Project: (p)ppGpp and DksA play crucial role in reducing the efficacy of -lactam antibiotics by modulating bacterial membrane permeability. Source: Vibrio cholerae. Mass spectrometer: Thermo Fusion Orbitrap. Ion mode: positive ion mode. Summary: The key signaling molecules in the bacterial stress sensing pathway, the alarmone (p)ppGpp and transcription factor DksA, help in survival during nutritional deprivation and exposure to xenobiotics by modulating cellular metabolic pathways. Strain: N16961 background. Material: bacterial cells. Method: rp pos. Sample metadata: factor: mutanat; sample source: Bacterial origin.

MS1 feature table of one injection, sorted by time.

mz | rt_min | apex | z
700.232 | 5.87 | 2.8e4 | -
343.708 | 5.87 | 2.4e4 | -
302.208 | 5.87 | 2.2e4 | -
474.256 | 5.87 | 1.9e4 | -
104.071 | 5.87 | 5.6e3 | -
141.066 | 5.87 | 5.5e3 | -
290.189 | 5.87 | 5.2e3 | -
179.105 | 5.87 | 4.7e3 | -
428.382 | 5.87 | 4.7e3 | -
242.220 | 5.87 | 4.5e3 | -
223.097 | 5.87 | 4.0e3 | -
130.159 | 5.89 | 1.1e4 | -
286.176 | 5.89 | 1.0e4 | -
358.197 | 5.89 | 9.1e3 | -
434.780 | 5.89 | 6.4e3 | -
137.030 | 5.89 | 5.0e3 | -
302.145 | 5.89 | 4.2e3 | -
237.146 | 5.89 | 4.0e3 | -
153.007 | 5.89 | 3.9e3 | -
110.105 | 5.92 | 5.8e3 | -
180.102 | 5.95 | 2.1e4 | -
253.216 | 5.95 | 1.0e4 | -
259.227 | 5.95 | 7.3e3 | -
203.128 | 5.95 | 7.0e3 | -
171.174 | 5.95 | 6.5e3 | -
173.081 | 5.95 | 5.3e3 | -
129.054 | 5.95 | 5.0e3 | -
158.126 | 5.95 | 4.8e3 | -
222.112 | 5.95 | 4.6e3 | -
239.089 | 5.95 | 4.4e3 | -
198.985 | 5.98 | 2.6e4 | -
431.250 | 5.98 | 1.2e4 | -
149.096 | 5.98 | 5.9e3 | -
164.979 | 5.98 | 4.3e3 | -
217.032 | 5.98 | 4.2e3 | -
148.976 | 6.01 | 2.8e4 | -
243.196 | 6.01 | 4.8e3 | -
235.190 | 6.01 | 4.5e3 | -
142.086 | 6.01 | 4.1e3 | -
255.172 | 6.04 | 1.1e4 | -
330.202 | 6.04 | 9.9e3 | -
155.070 | 6.04 | 7.1e3 | -
217.107 | 6.04 | 6.1e3 | -
300.200 | 6.07 | 2.1e4 | -
165.091 | 6.07 | 1.7e4 | -
128.107 | 6.07 | 6.6e3 | -
117.102 | 6.07 | 6.5e3 | -
267.232 | 6.07 | 5.0e3 | -
197.117 | 6.07 | 4.8e3 | -
305.157 | 6.10 | 3.3e4 | -
283.175 | 6.10 | 2.9e4 | -
455.407 | 6.10 | 8.2e3 | -
126.055 | 6.10 | 6.2e3 | -
112.076 | 6.10 | 5.2e3 | -
261.145 | 6.13 | 1.6e4 | -
138.055 | 6.13 | 1.4e4 | -
243.134 | 6.13 | 9.3e3 | -
393.083 | 6.13 | 8.8e3 | -
248.967 | 6.13 | 6.9e3 | -
129.055 | 6.13 | 5.6e3 | -
430.089 | 6.13 | 5.1e3 | -
148.976 | 6.16 | 2.7e4 | -
163.018 | 6.16 | 5.7e3 | -
179.105 | 6.16 | 4.6e3 | -
175.112 | 6.16 | 4.5e3 | -
388.836 | 6.19 | 1.3e4 | 3
218.183 | 6.19 | 4.8e3 | -
359.229 | 6.22 | 1.6e4 | -
448.576 | 6.22 | 8.1e3 | 3
131.961 | 6.22 | 6.3e3 | -
164.980 | 6.22 | 6.0e3 | -
151.975 | 6.22 | 5.5e3 | -
152.969 | 6.22 | 5.3e3 | -
387.096 | 6.22 | 4.4e3 | -
338.689 | 6.25 | 1.5e4 | -
368.082 | 6.25 | 1.3e4 | -
215.089 | 6.25 | 9.3e3 | -
160.097 | 6.25 | 5.1e3 | -
167.068 | 6.25 | 5.1e3 | -
392.288 | 6.25 | 4.1e3 | -
85.029 | 6.25 | 4.0e3 | -
373.038 | 6.28 | 2.3e4 | -
278.184 | 6.28 | 8.6e3 | -
241.205 | 6.28 | 6.7e3 | -
171.174 | 6.28 | 5.5e3 | -
161.096 | 6.28 | 4.9e3 | -
142.949 | 6.28 | 4.7e3 | -
428.382 | 6.28 | 4.4e3 | -
203.107 | 6.28 | 4.2e3 | -
320.288 | 6.28 | 4.2e3 | -
417.235 | 6.31 | 2.0e4 | -
71.952 | 6.31 | 4.2e3 | -
172.977 | 6.31 | 4.1e3 | -
165.091 | 6.34 | 1.7e4 | -
100.112 | 6.34 | 7.7e3 | -
313.214 | 6.34 | 7.4e3 | -
181.002 | 6.34 | 5.5e3 | -
141.055 | 6.34 | 5.4e3 | -
169.047 | 6.34 | 5.4e3 | -
129.054 | 6.34 | 5.2e3 | -
136.076 | 6.34 | 4.9e3 | -
303.202 | 6.34 | 4.6e3 | -
429.235 | 6.37 | 2.7e4 | -
271.171 | 6.37 | 9.2e3 | -
168.008 | 6.37 | 5.9e3 | -
153.007 | 6.37 | 5.9e3 | -
165.164 | 6.37 | 5.5e3 | -
139.050 | 6.37 | 5.0e3 | -
251.201 | 6.37 | 5.0e3 | -
265.216 | 6.37 | 4.3e3 | -
417.549 | 6.40 | 1.8e4 | -
229.180 | 6.40 | 8.1e3 | -
520.139 | 6.40 | 6.4e3 | -
237.185 | 6.40 | 5.6e3 | -
104.071 | 6.40 | 5.4e3 | -
186.157 | 6.40 | 4.7e3 | -
149.997 | 6.43 | 9.7e3 | -
169.086 | 6.43 | 9.3e3 | -
217.107 | 6.43 | 8.2e3 | -
142.086 | 6.43 | 4.9e3 | -
305.252 | 6.43 | 4.1e3 | -
185.006 | 6.43 | 4.0e3 | -
121.008 | 6.46 | 3.4e4 | -
265.253 | 6.46 | 7.9e3 | -
479.143 | 6.46 | 7.7e3 | -
104.079 | 6.46 | 5.0e3 | -
158.081 | 6.46 | 4.5e3 | -
216.129 | 6.46 | 4.3e3 | -
111.055 | 6.46 | 4.0e3 | -
311.256 | 6.46 | 3.9e3 | -
177.164 | 6.49 | 1.2e4 | -
177.992 | 6.49 | 7.5e3 | -
172.141 | 6.49 | 6.9e3 | -
129.054 | 6.49 | 6.2e3 | -
115.038 | 6.49 | 4.4e3 | -
239.149 | 6.49 | 4.2e3 | -
235.190 | 6.49 | 4.0e3 | -
148.976 | 6.52 | 3.2e4 | -
477.146 | 6.52 | 3.0e4 | -
665.318 | 6.52 | 2.0e4 | -
273.094 | 6.52 | 1.5e4 | -
191.068 | 6.52 | 8.6e3 | -
329.005 | 6.52 | 4.4e3 | -
267.232 | 6.52 | 4.4e3 | -
306.243 | 6.52 | 3.7e3 | -
169.086 | 6.54 | 1.3e4 | -
284.929 | 6.54 | 5.4e3 | -
152.969 | 6.54 | 5.1e3 | -
237.079 | 6.57 | 3.3e4 | -
349.183 | 6.57 | 3.2e4 | -
327.202 | 6.57 | 2.5e4 | -
181.029 | 6.57 | 2.3e4 | -
253.253 | 6.57 | 6.9e3 | -
257.136 | 6.57 | 5.8e3 | -
105.040 | 6.57 | 4.9e3 | -
360.213 | 6.60 | 2.8e4 | -
153.034 | 6.60 | 2.5e4 | -
345.213 | 6.60 | 2.4e4 | -
452.230 | 6.60 | 2.0e4 | -
221.190 | 6.60 | 1.3e4 | -
211.206 | 6.60 | 6.1e3 | -
143.082 | 6.60 | 4.9e3 | -
236.209 | 6.60 | 4.7e3 | -
205.086 | 6.63 | 1.4e4 | -
176.985 | 6.63 | 5.2e3 | -
158.126 | 6.63 | 4.9e3 | -
334.176 | 6.66 | 4.4e4 | -
165.091 | 6.66 | 1.8e4 | -
387.260 | 6.66 | 1.3e4 | -
116.107 | 6.66 | 8.5e3 | -
171.063 | 6.69 | 4.1e3 | -
307.112 | 6.69 | 3.6e3 | -
141.054 | 6.69 | 3.6e3 | -
332.218 | 6.72 | 3.4e4 | -
519.139 | 6.72 | 1.5e4 | -
169.086 | 6.72 | 1.3e4 | -
129.054 | 6.72 | 7.4e3 | -
163.075 | 6.72 | 4.7e3 | -
175.112 | 6.72 | 4.6e3 | -
220.178 | 6.72 | 4.6e3 | -
138.055 | 6.75 | 2.3e4 | -
143.070 | 6.75 | 1.8e4 | -
185.078 | 6.75 | 1.3e4 | -
302.208 | 6.75 | 9.0e3 | -
108.081 | 6.75 | 5.9e3 | -
285.279 | 6.75 | 4.8e3 | -
249.185 | 6.75 | 4.7e3 | -
328.223 | 6.78 | 3.0e4 | -
364.186 | 6.78 | 1.7e4 | -
151.075 | 6.78 | 8.1e3 | -
165.052 | 6.78 | 7.7e3 | -
86.097 | 6.78 | 6.3e3 | -
141.066 | 6.78 | 4.4e3 | -
236.209 | 6.78 | 3.8e3 | -
288.192 | 6.81 | 1.4e4 | -
181.041 | 6.81 | 7.6e3 | -
299.126 | 6.81 | 5.8e3 | -
256.079 | 6.81 | 5.1e3 | -
356.070 | 6.81 | 4.0e3 | -
112.084 | 6.81 | 3.8e3 | -
